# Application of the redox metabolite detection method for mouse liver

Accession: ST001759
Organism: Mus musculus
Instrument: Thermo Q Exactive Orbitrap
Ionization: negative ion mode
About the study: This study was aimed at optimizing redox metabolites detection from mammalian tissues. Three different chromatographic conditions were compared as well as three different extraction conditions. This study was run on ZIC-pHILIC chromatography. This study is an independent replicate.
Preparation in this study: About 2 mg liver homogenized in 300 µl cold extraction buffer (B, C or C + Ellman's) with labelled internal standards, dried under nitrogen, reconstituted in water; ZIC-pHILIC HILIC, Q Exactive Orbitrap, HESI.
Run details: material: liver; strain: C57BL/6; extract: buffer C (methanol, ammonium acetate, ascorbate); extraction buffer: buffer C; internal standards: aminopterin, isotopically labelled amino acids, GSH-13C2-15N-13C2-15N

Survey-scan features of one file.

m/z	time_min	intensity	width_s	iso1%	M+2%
180.958	19.84	2.5e4	17	-	-
560.818	19.84	2.2e4	3	-	-
84.991	19.84	2.2e4	14	-	-
726.751	19.86	5.5e4	15	-	-
567.802	19.86	4.8e4	11	-	-
832.715	19.86	3.0e4	8	-	-
199.134	19.86	2.3e4	12	-	-
830.053	19.86	2.3e4	6	-	-
905.695	19.86	2.2e4	9	-	-
673.769	19.88	4.6e4	10	-	-
620.786	19.89	5.8e4	9	28	-
101.981	19.89	4.9e4	45	-	-
746.747	19.89	4.7e4	9	-	-
779.734	19.89	3.6e4	8	-	-
885.700	19.89	3.3e4	14	-	-
246.930	19.89	2.6e4	3	-	-
587.798	19.89	2.2e4	9	-	-
693.765	19.91	6.0e4	9	-	-
640.782	19.91	5.0e4	12	-	-
116.035	19.91	3.1e4	9	-	-
564.795	19.91	2.3e4	9	-	-
860.702	19.91	2.2e4	8	-	-
408.855	19.93	1.4e5	9	16	-
375.869	19.94	9.1e4	8	-	-
734.738	19.94	8.8e4	9	-	-
946.670	19.94	6.2e4	12	-	-
701.753	19.94	3.3e4	6	-	-
342.883	19.94	2.6e4	5	-	-
754.735	19.94	2.2e4	9	-	-
807.719	19.94	2.0e4	6	-	-
409.357	19.94	2.0e4	6	-	-
355.873	19.96	1.2e5	9	8	-
562.800	19.96	8.1e4	9	-	-
648.769	19.96	2.3e4	8	-	-
461.837	19.96	2.1e4	9	-	-
628.773	19.96	1.2e5	9	-	-
522.806	19.96	9.4e4	11	-	-
840.705	19.96	8.3e4	11	-	-
425.843	19.96	3.7e4	4	-	-
372.861	19.96	3.4e4	7	-	-
681.756	19.96	3.2e4	8	-	-
142.051	19.96	2.5e4	48	-	-
469.824	19.96	2.1e4	6	-	-
447.849	19.96	2.1e4	5	-	-
168.013	19.96	2.1e4	32	-	-
83.014	19.96	2.0e4	30	-	-
394.965	19.98	8.8e4	3	-	-
668.765	19.98	3.6e4	8	-	-
405.847	19.98	2.9e4	15	-	-
636.759	19.98	2.5e4	6	-	-
684.741	19.98	2.2e4	9	-	-
138.942	19.99	1.6e5	8	-	-
856.679	19.99	5.1e4	8	-	-
750.714	19.99	4.9e4	8	-	-
176.028	19.99	4.4e4	5	-	-
962.643	19.99	2.9e4	6	-	-
145.014	19.99	2.3e4	9	-	-
169.098	19.99	2.3e4	11	-	-
644.747	20.01	6.3e4	6	-	-
312.876	20.01	2.6e4	8	-	-
456.835	20.01	1.5e5	11	5	15
424.829	20.01	8.1e4	5	22	-
538.780	20.01	7.8e4	9	-	-
363.860	20.01	6.1e4	8	-	-
578.774	20.01	5.6e4	8	-	-
872.654	20.01	4.5e4	6	-	-
371.848	20.01	3.2e4	6	29	-
246.904	20.01	2.9e4	12	-	-
656.755	20.01	2.9e4	6	-	-
689.743	20.01	2.9e4	5	-	-
328.889	20.01	2.6e4	11	-	-
105.056	20.01	2.5e4	6	-	-
360.851	20.01	2.2e4	5	-	-
466.816	20.01	2.2e4	7	-	-
664.742	20.01	2.0e4	6	-	-
450.817	20.01	2.0e4	8	-	-
472.809	20.03	9.6e4	8	-	-
206.912	20.04	4.9e4	14	-	-
388.868	20.04	2.8e4	8	-	-
474.805	20.04	2.6e4	6	-	-
322.896	20.04	2.3e4	8	-	-
672.730	20.04	2.1e4	5	-	-
413.834	20.04	2.1e4	6	-	-
660.720	20.06	4.3e4	5	-	-
432.816	20.06	1.7e5	8	12	15
366.845	20.06	1.7e5	10	-	-
554.756	20.06	8.0e4	8	-	-
222.924	20.06	4.8e4	12	-	-
594.748	20.06	4.5e4	8	-	-
328.850	20.06	3.3e4	11	-	-
782.663	20.06	2.6e4	6	-	-
490.779	20.06	2.4e4	6	-	-
379.834	20.06	2.3e4	6	-	-
612.721	20.06	2.1e4	6	-	-
488.783	20.08	7.6e4	9	-	-
178.934	20.09	9.6e4	12	-	-
676.696	20.09	3.7e4	8	-	-
384.816	20.09	3.5e4	6	-	-
282.903	20.09	3.5e4	7	-	-
440.803	20.09	3.4e4	6	36	-
232.925	20.09	2.5e4	6	-	-
368.842	20.09	2.4e4	9	-	-
798.635	20.09	2.3e4	6	-	-
437.794	20.09	2.0e4	5	-	-
692.670	20.11	2.6e4	6	-	-
448.790	20.12	1.5e5	9	5	20
382.818	20.12	1.5e5	9	-	-
504.756	20.12	6.1e4	10	-	-
570.729	20.12	5.2e4	9	-	-
262.878	20.12	4.3e4	15	-	-
610.723	20.12	3.8e4	7	-	-
238.889	20.12	3.5e4	16	-	-
506.753	20.12	2.6e4	8	-	-
96.977	20.14	4.6e4	12	-	-
626.697	20.14	2.5e4	9	-	-
140.940	20.14	2.2e4	36	-	-
124.007	20.14	2.1e4	9	-	-
464.764	20.17	1.2e5	11	-	-
586.703	20.17	5.7e4	8	-	-
344.824	20.17	5.6e4	12	-	-
466.762	20.17	3.5e4	12	-	-
724.618	20.17	2.9e4	8	-	-
642.670	20.17	2.6e4	9	-	-
846.558	20.17	2.2e4	9	-	-
160.062	20.17	2.1e4	14	-	-
105.056	20.17	2.1e4	20	-	-
520.730	20.19	4.9e4	12	-	-
480.738	20.19	1.1e5	17	-	-
602.676	20.19	5.2e4	11	-	-
536.704	20.19	5.1e4	23	-	-
400.790	20.19	4.8e4	14	-	-
522.727	20.19	3.5e4	5	-	-
420.816	20.19	2.2e4	8	-	-
482.736	20.21	3.7e4	15	-	-
398.792	20.22	1.6e5	12	-	-
320.844	20.22	5.4e4	42	-	-
580.695	20.22	3.1e4	20	-	-
298.877	20.22	2.8e4	14	-	-
604.675	20.22	2.8e4	9	-	-
93.019	20.22	2.4e4	17	-	-
740.591	20.22	2.2e4	17	-	-
127.004	20.22	2.0e4	11	-	-
878.506	20.22	2.0e4	23	-	-
238.898	20.24	2.5e4	18	-	-
165.031	20.24	2.3e4	14	-	-
112.999	20.24	2.1e4	51	-	-
538.701	20.26	2.2e4	22	-	-
394.965	20.27	1.4e5	5	13	-
278.852	20.27	6.7e4	53	-	-
618.652	20.27	5.7e4	24	-	-
191.020	20.27	2.9e4	27	-	-
145.014	20.27	2.7e4	8	-	-
159.066	20.29	2.8e4	47	-	-
153.031	20.29	2.3e4	23	-	-
221.891	20.29	2.2e4	6	-	-
213.143	20.29	2.0e4	24	-	-
596.669	20.32	5.5e4	36	-	-
360.798	20.34	7.0e4	49	-	-
416.764	20.34	6.0e4	47	-	-
620.650	20.34	2.6e4	30	-	-
376.811	20.34	2.4e4	44	-	-
221.182	20.34	2.4e4	6	-	-
414.766	20.37	1.5e5	46	-	-
496.712	20.37	1.4e5	43	-	-
117.963	20.37	5.3e4	42	-	-
756.567	20.37	3.5e4	12	-	-
894.479	20.37	3.2e4	32	-	-
298.862	20.37	3.0e4	26	-	-
498.710	20.39	6.8e4	39	-	-
224.166	20.39	2.9e4	14	-	-
718.608	20.39	2.2e4	20	-	-
174.924	20.39	2.0e4	8	-	-
432.738	20.42	7.5e4	31	-	-
736.581	20.42	3.5e4	29	-	-
162.954	20.42	2.3e4	26	-	-
96.977	20.44	5.1e4	18	-	-
856.520	20.44	2.0e4	11	-	-
96.009	20.44	2.0e4	12	-	-
74.968	20.47	9.0e4	42	-	-
195.051	20.47	8.8e4	6	-	-
306.985	20.47	4.5e4	2	-	-
432.921	20.47	4.3e4	3	-	-
116.955	20.47	2.9e4	12	-	-
163.077	20.47	2.2e4	45	-	-
712.601	20.47	2.0e4	11	-	-
634.626	20.49	7.8e4	33	-	-
772.541	20.49	3.7e4	32	-	-
97.984	20.49	3.6e4	39	-	-
191.020	20.49	3.2e4	11	-	-
140.979	20.49	2.6e4	11	-	-
141.974	20.49	2.5e4	12	-	-
139.015	20.49	2.5e4	21	-	-
154.947	20.49	2.5e4	20	-	-
123.902	20.49	2.3e4	15	-	-
238.898	20.49	2.1e4	6	-	-
122.968	20.49	2.0e4	11	-	-
376.772	20.52	1.1e5	33	-	-
172.926	20.52	9.1e4	36	-	-
338.816	20.52	6.3e4	27	-	-
734.583	20.52	3.7e4	35	-	-
438.772	20.52	3.6e4	6	-	-
598.667	20.52	3.4e4	36	-	-
260.906	20.52	3.3e4	15	-	-
570.651	20.52	3.1e4	24	-	-
458.756	20.52	2.9e4	22	-	-
774.539	20.52	2.5e4	29	-	-
436.774	20.54	7.2e4	32	-	-
216.916	20.54	1.8e5	35	-	-
474.731	20.54	6.4e4	28	-	-
650.600	20.54	5.3e4	29	-	-
568.653	20.54	4.2e4	26	-	-
392.785	20.54	3.1e4	27	-	-
874.495	20.54	2.7e4	14	-	-
872.497	20.54	2.6e4	21	-	-
790.512	20.54	2.3e4	14	-	-
234.158	20.54	2.0e4	5	-	-
636.624	20.57	4.7e4	31	-	-
134.970	20.57	4.4e4	38	-	-
614.642	20.57	4.4e4	24	-	-
554.677	20.57	4.0e4	20	-	-
516.682	20.57	2.4e4	9	-	-
552.677	20.59	6.2e4	38	-	-
514.684	20.59	7.9e4	27	-	-
156.914	20.59	6.2e4	35	-	-
118.964	20.59	4.4e4	35	-	-
652.598	20.59	3.8e4	27	-	-
750.559	20.59	2.9e4	15	-	-
856.522	20.59	2.2e4	9	-	-
336.818	20.62	1.9e5	33	-	-
294.826	20.62	1.2e5	33	-	-
162.948	20.62	9.8e4	39	-	-
612.644	20.62	7.1e4	26	-	-
254.872	20.62	4.8e4	33	-	-
161.953	20.62	3.2e4	36	-	-
476.728	20.62	3.1e4	21	-	-
430.740	20.64	1.5e5	34	-	-
512.686	20.64	1.4e5	33	-	-
116.955	20.64	3.0e4	15	-	-
240.857	20.64	2.7e4	24	-	-
912.451	20.64	2.0e4	27	-	-
200.903	20.67	6.0e4	33	-	-
150.960	20.67	2.8e4	33	-	-
218.914	20.69	2.7e4	32	-	-
116.964	20.69	2.6e4	6	-	-
910.453	20.69	2.5e4	29	-	-
536.729	20.71	2.0e4	12	-	-
394.965	20.72	1.9e5	3	14	-
176.028	20.72	6.1e4	12	-	-
145.014	20.72	2.5e4	15	-	-
116.955	20.72	2.2e4	11	-	-
125.024	20.77	2.3e4	8	-	-
130.051	20.77	2.2e4	24	-	-
194.908	20.77	2.0e4	8	-	-
239.140	20.79	3.2e4	6	-	-
232.905	20.79	3.0e4	30	-	-
169.098	20.82	2.0e4	29	-	-
314.851	20.89	4.8e4	42	-	-
254.872	20.92	2.3e4	6	-	-
482.736	20.94	3.5e4	18	-	-
